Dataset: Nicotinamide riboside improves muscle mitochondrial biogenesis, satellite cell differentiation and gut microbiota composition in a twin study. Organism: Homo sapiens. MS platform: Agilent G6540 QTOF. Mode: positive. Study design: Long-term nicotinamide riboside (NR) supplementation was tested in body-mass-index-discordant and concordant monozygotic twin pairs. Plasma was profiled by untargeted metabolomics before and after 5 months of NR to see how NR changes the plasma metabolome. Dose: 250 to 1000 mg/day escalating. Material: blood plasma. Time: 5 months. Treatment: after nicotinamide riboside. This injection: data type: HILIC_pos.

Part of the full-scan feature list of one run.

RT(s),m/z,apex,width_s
339,416.212,9.6e3,3
339,548.291,7.6e3,3
339,460.238,5.9e3,3
339,199.130,1.9e3,6
339,509.221,1.3e3,4
339,465.193,9.3e2,10
340,64.016,7.3e3,4
340,372.187,3.9e3,11
340,505.268,2.4e3,3
340,90.977,1.5e3,2
340,413.265,1.4e3,4
340,158.964,1.2e3,3
340,105.042,1.1e3,3
340,173.079,1.0e3,4
340,160.181,1.0e3,3
340,140.070,9.2e2,2
341,377.142,3.6e3,7
341,421.169,2.8e3,7
341,56.049,1.4e3,9
341,295.214,8.9e2,17
342,122.081,1.4e5,9
342,104.071,9.0e3,8
342,333.116,2.3e3,7
342,328.161,1.6e3,21
342,228.197,1.3e3,8
343,138.058,1.4e3,12
343,380.334,1.3e3,16
343,124.086,2.6e3,8
344,439.381,9.6e2,8
345,206.034,8.9e2,5
345,226.159,8.2e2,6
350,392.287,8.7e2,17
352,157.170,1.3e3,34
353,222.112,1.1e3,25
353,129.066,9.9e2,5
353,336.317,9.4e2,31
354,239.149,8.9e2,34
354,384.346,8.2e2,18
355,199.130,1.4e3,7
355,155.081,1.0e3,5
355,614.483,1.0e3,45
355,147.985,8.9e2,9
356,129.102,9.1e2,4
356,198.159,8.7e2,19
357,284.295,1.6e3,62
359,295.214,8.2e2,10
359,251.186,1.4e3,27
361,312.919,9.3e2,8
361,226.160,7.9e2,6
363,395.357,7.9e2,55
367,380.338,1.2e3,42
367,168.122,9.8e2,22
367,516.390,1.4e3,42
368,547.491,1.8e3,86
371,496.421,1.1e3,37
371,377.325,7.9e2,7
372,365.103,8.7e2,6
372,353.946,8.2e2,10
375,223.989,1.5e3,36
375,308.293,1.0e3,16
376,182.963,9.4e2,14
376,781.638,1.1e3,76
376,225.132,9.0e2,34
377,184.144,1.4e3,14
378,212.146,8.4e2,11
379,754.619,1.0e3,70
380,182.961,8.9e2,10
381,439.382,8.4e2,38
383,546.488,4.5e3,84
384,276.196,8.9e2,4
385,780.634,2.4e3,73
386,347.014,9.4e2,4
387,346.009,1.9e3,8
387,565.566,7.9e2,42
387,227.172,7.8e2,7
387,226.160,8.3e2,7
388,347.016,9.5e2,8
388,483.409,8.6e2,6
388,328.159,8.6e2,13
389,176.103,1.2e3,4
393,227.176,8.1e2,13
393,168.122,8.7e2,14
394,614.484,9.0e2,26
395,147.983,8.3e2,9
397,312.920,1.7e3,37
399,225.130,8.2e2,12
400,199.131,1.1e3,9
400,600.469,8.6e2,10
401,604.385,1.1e3,12
401,235.000,8.9e2,5
402,663.454,2.0e3,132
403,662.500,1.0e3,62
403,336.321,9.0e2,6
404,308.294,8.4e2,29
404,664.457,9.6e2,20
405,537.535,1.6e3,110
406,109.076,8.8e2,4
408,565.566,9.1e2,5
413,284.295,1.4e3,45
414,255.944,1.0e3,6
414,149.023,8.4e2,13
415,227.174,8.8e2,6
415,199.129,8.0e2,6
417,556.443,9.0e2,54
418,208.134,8.1e2,14
419,358.368,1.3e3,87
419,139.122,1.3e3,4
420,64.015,1.7e3,5
420,380.337,8.7e2,33
423,435.322,8.2e2,26
425,408.368,1.1e3,49
425,199.131,1.0e3,6
426,239.149,8.6e2,7
428,184.986,2.5e3,8
428,186.981,1.1e3,9
430,384.347,1.1e3,5
431,212.143,9.5e2,9
433,136.112,8.8e2,8
435,92.933,9.7e2,7
436,208.133,9.9e2,5
436,786.601,8.7e2,13
437,255.945,8.2e2,13
438,708.509,9.5e2,18
439,244.191,7.9e2,16
441,199.131,1.1e3,31
444,129.101,9.5e2,7
445,141.959,3.7e3,17
445,227.173,7.8e2,12
446,144.982,2.3e4,366
447,271.917,1.5e3,16
448,182.985,6.3e3,20
448,172.956,8.3e2,24
449,146.980,1.2e4,315
450,103.955,6.9e3,321
450,287.889,1.7e3,14
455,151.035,2.4e3,10
456,350.326,1.3e3,31
456,90.935,1.1e3,6
457,408.365,8.0e2,6
459,105.954,3.9e3,133
459,255.941,9.6e2,15
464,384.348,9.6e2,31
468,152.118,7.9e2,6
469,382.379,1.1e3,31
472,255.944,8.7e2,10
472,160.181,3.5e3,4
474,664.457,9.1e2,16
475,208.134,9.1e2,8
477,308.914,1.4e3,3
477,392.288,1.4e3,87
477,276.196,8.4e2,13
478,292.942,1.2e3,4
478,218.976,2.1e3,5
478,234.947,1.5e3,6
480,199.130,8.9e2,16
483,168.123,1.1e3,26
487,214.918,4.0e3,14
487,84.959,1.6e3,10
487,344.876,1.3e3,5
487,282.905,1.0e3,13
488,125.986,7.2e3,32
488,160.181,5.3e3,19
488,360.848,8.7e2,13
488,167.013,9.5e3,29
488,255.945,6.0e3,7
488,64.016,1.8e3,22
488,448.834,1.3e3,5
488,359.903,1.1e3,15
489,318.877,1.8e3,15
489,385.901,1.1e3,5
489,464.808,7.9e2,12
491,547.491,1.2e3,59
491,222.113,9.4e2,6
492,312.363,2.8e3,230
494,408.367,8.4e2,34
496,350.329,9.6e2,6
497,251.186,9.7e2,3
500,392.289,1.1e3,13
505,468.389,8.0e2,45
505,235.001,8.6e2,12
506,276.196,8.8e2,3
507,350.324,8.0e2,21
513,199.130,8.9e2,4
514,195.185,8.7e2,7
516,230.890,8.3e2,7
517,358.368,1.2e3,19
519,136.111,8.8e2,7
523,222.112,9.9e2,6
528,375.874,8.4e2,5
530,438.379,1.2e3,43
531,284.297,7.8e2,4
532,235.000,1.3e3,10
532,284.293,8.6e2,5
535,437.344,8.8e2,3
540,199.130,8.3e2,10
540,313.366,7.9e2,9
541,271.917,1.8e3,59
542,123.085,8.4e2,4
546,358.368,1.2e3,109
547,526.429,8.0e2,14
548,235.000,9.9e2,20
548,136.112,8.4e2,12
550,139.123,8.6e2,13
550,350.327,7.9e2,18
554,199.130,8.3e2,9
555,222.112,1.1e3,9
562,141.959,2.5e3,71
566,251.185,7.9e2,23
572,435.322,1.0e3,68
574,168.123,8.9e2,15
575,244.190,8.6e2,17
582,139.123,8.1e2,23
582,526.430,9.5e2,16
585,295.212,7.8e2,12
587,279.160,9.1e2,10
587,547.495,9.0e2,6
590,547.490,1.1e3,11
594,212.143,8.3e2,4
596,438.379,9.7e2,9
597,136.112,8.1e2,26
599,394.165,1.0e3,13
601,129.103,1.1e3,5
603,255.946,8.6e2,4
606,109.076,1.0e3,18
609,604.385,1.0e3,4
610,152.118,9.6e2,26
613,391.284,6.7e3,132
615,84.959,8.6e2,13
616,239.149,9.2e2,21
616,209.137,8.8e2,18
619,151.035,1.1e3,6
619,123.084,8.0e2,25
621,312.240,1.1e3,15
621,276.196,8.9e2,31
621,179.126,8.1e2,9
623,192.139,5.7e3,95
623,139.123,1.0e3,5
623,384.346,8.3e2,4
623,119.089,1.1e3,71
626,251.186,3.0e3,43
626,178.123,8.1e2,22
626,392.288,2.2e3,81
627,281.197,1.2e3,42
627,435.321,9.6e2,18
627,312.238,9.3e2,22
628,309.228,2.4e3,44
630,208.134,9.9e2,26
631,237.170,3.0e3,37
631,311.056,8.2e2,24
632,436.342,3.1e3,86
632,295.212,2.3e3,38
633,168.123,1.7e3,38
633,223.154,1.6e3,33
634,193.143,1.8e3,66
634,132.102,8.7e2,14
635,255.944,1.5e3,18
635,160.180,1.1e3,5
637,437.345,1.1e3,78
637,383.399,2.3e3,95
638,195.123,3.6e3,49
638,149.023,1.0e3,7
639,203.054,1.5e3,44
639,179.128,8.1e2,18
641,707.489,9.6e2,4
642,663.454,7.2e3,5
642,780.636,6.9e3,7
642,537.535,3.7e3,6
642,708.510,2.9e3,4
642,558.435,8.1e2,4
642,565.567,4.1e3,5
642,754.621,2.4e3,9
642,786.601,2.3e3,7
642,572.447,1.4e3,4
642,586.465,1.2e3,5
643,600.479,1.8e3,5
643,794.652,1.8e3,7
643,614.490,1.4e3,6
643,728.604,1.0e3,4
644,782.644,1.2e3,8
644,593.597,1.2e3,5
645,768.635,8.3e2,7
647,235.000,1.4e3,8
647,1118.749,1.1e3,7
648,759.756,8.4e2,6
648,801.801,8.4e2,8
648,834.820,1.0e3,7
648,729.743,9.2e2,8
650,880.717,1.4e3,6
650,1119.754,9.8e2,6
650,859.846,8.1e2,6
650,863.691,2.2e3,7
650,731.756,8.2e2,7
651,818.723,1.1e3,7
651,820.733,8.3e2,6
660,218.077,1.0e3,8
660,618.398,8.8e2,5
661,336.320,2.0e3,13
661,218.079,1.1e3,4
662,606.390,3.4e3,24
662,326.342,1.5e3,19
663,412.255,9.1e2,16
664,620.378,1.4e3,21
664,513.418,9.1e2,35
665,604.385,3.8e4,21
665,298.311,9.7e2,16
665,334.308,8.4e2,25
667,382.244,1.1e3,16
667,227.174,1.2e3,10
667,123.094,1.0e3,4
668,372.276,9.4e2,3
668,177.127,8.4e2,7
668,223.988,9.4e2,22
669,386.256,9.4e2,5
670,336.323,2.4e3,24
670,340.352,1.4e3,19
670,386.253,8.7e2,19
670,251.187,9.2e2,7
670,283.175,8.6e2,18
672,297.243,9.5e2,15
672,300.289,8.6e2,22
672,298.309,8.4e2,8
673,243.135,8.6e2,7
673,239.149,2.1e3,21
673,344.229,1.3e3,20
675,300.203,1.3e3,22
675,322.285,9.2e2,15
675,476.307,8.4e2,23
675,256.175,9.0e2,23
676,227.174,1.6e3,8
676,272.258,9.2e2,24
676,206.139,8.5e2,12
676,230.175,9.2e2,7
676,402.358,8.5e2,18
678,284.330,1.2e3,20
678,520.333,7.8e2,20
679,139.050,2.2e3,28
679,285.297,1.3e3,13
680,388.254,1.1e3,20
680,285.300,1.1e3,15
680,432.282,9.6e2,23
680,325.201,9.3e2,4
680,237.234,8.2e2,7
681,228.230,8.3e2,10
682,195.149,1.1e3,12
683,227.169,1.5e3,7
683,122.080,1.1e3,6
683,279.162,7.8e2,7
684,195.146,9.3e2,6
686,223.988,8.2e2,7
686,430.389,8.0e2,4
686,316.322,8.4e2,15
687,322.286,8.2e2,4
687,379.248,7.9e2,3
687,227.174,2.2e3,14
689,497.425,1.2e3,37
689,195.149,1.0e3,14
690,372.271,7.9e2,5
690,343.295,1.3e3,16
690,322.282,8.6e2,6
691,371.327,8.9e2,16
691,157.133,8.0e2,9
692,257.222,1.0e3,35
694,212.144,2.2e3,53
694,199.129,1.3e3,37
696,223.991,8.1e2,8
698,322.287,8.3e2,8
699,358.092,1.1e3,46
700,628.499,1.1e3,84
700,224.128,8.1e2,11
702,213.144,8.4e2,9
703,347.314,8.0e2,9
705,214.181,1.0e3,17
705,322.284,1.0e3,16
705,385.350,8.9e2,49
706,541.452,8.6e2,4
709,256.173,8.9e2,6
711,672.527,8.7e2,24
711,266.224,1.1e3,33
712,155.117,9.0e2,5
716,282.277,1.2e3,6
716,199.129,1.2e3,22
716,234.097,8.4e2,17
719,213.145,8.6e2,6
722,322.289,8.4e2,5
726,334.308,8.0e2,14
728,227.156,1.3e3,4
732,333.299,1.0e3,29
733,195.148,1.6e3,43
733,199.132,1.1e3,10
734,227.173,2.1e3,40
735,117.102,1.2e3,15
737,209.163,7.9e2,11
738,372.275,8.4e2,9
742,227.175,1.6e3,5
742,223.218,7.9e2,5
746,604.384,4.2e4,2
747,326.342,1.2e3,2
747,620.378,1.1e3,2
